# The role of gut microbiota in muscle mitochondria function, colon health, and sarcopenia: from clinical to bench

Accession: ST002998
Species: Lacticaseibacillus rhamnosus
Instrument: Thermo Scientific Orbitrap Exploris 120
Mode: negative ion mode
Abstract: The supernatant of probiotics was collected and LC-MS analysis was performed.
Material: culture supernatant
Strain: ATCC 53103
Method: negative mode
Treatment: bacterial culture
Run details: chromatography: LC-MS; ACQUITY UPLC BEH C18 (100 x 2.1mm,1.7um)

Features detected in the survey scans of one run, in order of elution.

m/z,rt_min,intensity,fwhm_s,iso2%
357.1,3.70,1.0e5,7,-
461.2,3.70,8.7e4,7,-
218.0,3.72,9.6e5,5,-
624.3,3.72,7.1e5,4,-
483.2,3.72,6.9e5,3,-
405.2,3.72,6.9e5,4,-
421.2,3.72,6.5e5,5,-
811.4,3.72,5.9e5,3,-
137.1,3.72,5.5e5,3,-
203.0,3.72,4.4e5,3,-
139.0,3.72,3.0e5,5,-
659.3,3.72,2.8e5,3,-
269.0,3.72,2.2e5,3,-
122.1,3.72,1.9e5,4,-
399.2,3.72,1.4e5,3,-
651.3,3.72,1.3e5,3,-
442.7,3.72,1.1e5,4,-
843.4,3.72,1.1e5,3,-
108.1,3.72,9.8e4,5,-
795.3,3.72,7.0e4,3,-
469.2,3.72,6.3e4,7,-
489.2,3.73,8.2e5,4,-
405.7,3.73,2.7e5,3,-
346.2,3.73,2.5e5,3,-
169.0,3.73,2.1e5,3,-
427.2,3.73,1.9e5,3,-
585.3,3.73,1.5e5,3,-
704.8,3.73,1.2e5,3,-
822.4,3.73,1.2e5,5,-
642.3,3.73,1.1e5,4,-
705.3,3.73,1.1e5,5,-
822.9,3.73,9.7e4,3,-
695.3,3.73,6.7e4,4,-
689.3,3.73,5.3e4,6,-
655.3,3.73,5.2e4,7,-
278.1,3.74,1.2e6,3,-
598.8,3.74,1.1e6,5,-
568.3,3.74,1.1e6,3,-
517.2,3.74,7.8e5,3,-
407.2,3.74,3.4e5,7,-
